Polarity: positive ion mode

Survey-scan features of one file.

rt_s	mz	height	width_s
195	171.995	1.1e1	4
196	115.073	1.4e1	3
196	112.955	1.1e1	8
196	111.015	2.0e1	5
197	128.949	5.1e1	4
197	186.956	3.3e1	4
197	112.014	9.9e0	3
199	145.923	1.6e1	6
200	261.145	3.5e1	3
201	758.212	2.8e1	3
201	222.114	1.9e1	6
204	389.226	1.5e1	6
205	341.137	1.6e1	3
205	156.966	1.1e1	8
205	100.504	9.1e0	5
207	186.953	3.4e1	8
208	111.017	2.3e1	11
208	112.018	1.0e1	5
208	110.018	9.0e0	7
208	113.962	5.3e1	34
211	757.171	2.1e1	6
211	433.219	1.5e1	3
212	111.019	2.5e1	3
213	112.012	1.2e1	12
213	100.504	9.1e0	4
214	457.100	2.1e1	5
214	117.087	2.0e1	2
214	112.950	9.2e0	4
216	145.932	1.3e1	4
216	564.133	3.3e1	2
216	338.538	2.7e1	4
216	461.084	1.2e1	3
217	607.590	5.9e1	2
217	110.016	1.1e1	5
217	128.949	5.0e1	18
217	158.003	1.3e1	8
219	757.173	1.6e1	4
219	186.951	3.3e1	11
219	159.961	1.1e1	7
220	368.111	1.8e1	4
220	833.216	1.4e1	3
221	130.963	4.7e1	18
224	186.956	3.5e1	4
224	111.016	2.8e1	15
224	145.927	1.9e1	11
224	263.131	1.4e1	3
224	668.342	1.4e1	3
225	757.173	1.8e1	4
225	100.505	1.0e1	4
226	159.964	9.1e0	3
227	433.096	1.3e1	4
228	584.753	2.9e1	5
228	683.079	1.8e1	4
228	579.116	5.1e1	4
228	680.063	4.9e1	5
229	607.589	4.3e1	5
229	582.676	3.9e1	3
229	675.074	2.1e1	3
229	634.557	1.8e1	6
229	318.199	1.8e1	3
229	724.024	1.5e1	5
229	339.541	1.2e1	4
229	681.050	3.2e1	4
230	177.051	1.8e1	3
230	141.957	3.1e1	7
230	110.013	9.1e0	8
231	604.119	3.1e1	5
231	111.979	1.4e1	6
231	115.958	1.1e1	4
231	114.966	9.1e0	4
231	608.093	5.0e1	6
232	614.126	3.8e1	4
232	680.053	3.1e1	3
232	1741.382	2.3e1	2
232	636.037	2.2e1	4
232	544.019	8.7e0	3
232	629.123	1.1e1	3
233	567.611	2.8e1	3
233	440.106	2.6e1	2
234	141.954	3.3e1	3
234	758.168	1.9e1	3
235	458.209	6.4e1	3
235	1245.256	2.1e1	4
235	611.732	4.2e1	3
235	628.153	1.7e1	3
236	1276.196	6.1e1	3
236	545.022	3.2e1	5
236	263.121	1.2e1	3
236	334.027	1.0e1	4
236	667.071	6.0e1	4
236	710.072	1.8e1	4
236	664.550	1.7e1	3
236	969.138	1.6e1	4
236	970.129	1.5e1	3
237	665.567	1.2e1	3
237	186.952	3.3e1	14
237	640.762	1.6e1	2
237	145.921	1.1e1	4
238	141.957	3.3e1	4
238	727.202	3.2e1	3
238	461.246	1.2e1	3
239	114.969	1.0e1	4
239	291.170	4.0e1	3
240	111.016	3.7e1	3
240	111.983	1.7e1	5
242	130.965	4.8e1	29
242	209.153	3.7e1	4
242	191.138	3.1e1	2
242	443.107	1.3e1	4
242	110.013	1.0e1	3
242	442.125	2.8e1	4
242	561.031	1.7e1	2
243	113.962	4.9e1	21
243	432.274	4.3e1	2
243	128.948	4.2e1	17
243	665.073	2.1e1	3
243	569.178	2.0e1	3
243	157.996	1.6e1	6
243	112.013	1.0e1	9
244	568.165	6.6e1	3
244	452.226	4.1e1	5
244	603.112	1.5e1	5
244	588.118	1.5e1	3
244	463.208	1.1e1	8
244	145.926	1.1e1	11
244	547.137	6.6e1	4
245	1069.100	5.2e1	4
245	293.062	3.7e1	4
245	130.961	3.4e1	6
245	481.966	3.2e1	3
245	438.989	2.7e1	3
246	361.046	2.1e1	3
247	322.175	3.8e1	5
247	111.981	1.4e1	8
247	117.932	9.1e0	8
247	322.168	3.3e1	3
247	757.180	1.1e1	3
247	548.996	9.1e0	3
249	169.047	1.7e1	3
249	114.967	1.4e1	5
249	619.059	5.3e1	4
249	568.927	3.1e1	2
249	603.094	2.8e1	2
249	775.177	9.1e0	5
250	1182.205	5.6e1	3
250	592.606	2.6e1	4
250	900.634	1.8e1	3
250	625.170	1.3e1	5
250	1184.208	2.9e1	4
252	375.122	2.8e1	3
252	159.097	3.7e1	3
252	111.016	2.8e1	7
252	158.000	1.5e1	7
252	100.506	1.2e1	7
253	115.959	1.1e1	10
254	757.198	3.6e1	5
254	186.955	2.7e1	4
255	141.957	2.7e1	7
255	186.950	2.6e1	7
257	694.064	2.1e1	3
257	145.927	1.0e1	3
258	614.128	2.4e1	4
258	536.222	2.4e1	3
258	1060.490	1.5e1	2
261	130.965	5.7e1	24
261	186.958	3.5e1	3
261	112.954	1.0e1	4
261	130.004	9.1e0	2
262	332.213	9.1e0	3
262	157.999	1.8e1	4
263	398.062	1.2e1	3
263	110.013	1.1e1	4
263	179.065	6.1e1	3
263	406.051	4.8e1	3
263	141.958	3.5e1	6
263	105.032	2.7e1	3
263	536.226	2.3e1	4
263	407.062	2.3e1	2
263	355.109	1.3e1	3
264	780.184	2.8e1	4
264	771.194	4.5e1	4
264	1435.264	3.5e1	3
264	143.101	1.0e1	3
265	1411.363	5.6e1	3
265	791.525	1.2e1	4
265	840.099	3.0e1	5
266	663.116	3.5e1	3
266	819.182	3.5e1	5
266	623.127	3.2e1	2
266	786.200	3.0e1	2
266	1927.358	1.9e1	3
266	841.103	3.2e1	4
266	651.610	2.5e1	4
267	579.158	6.4e1	4
269	593.140	2.2e1	5
269	736.732	2.3e1	4
269	536.218	2.0e1	4
270	186.956	3.7e1	4
270	171.991	1.0e1	8
270	771.201	5.8e1	4
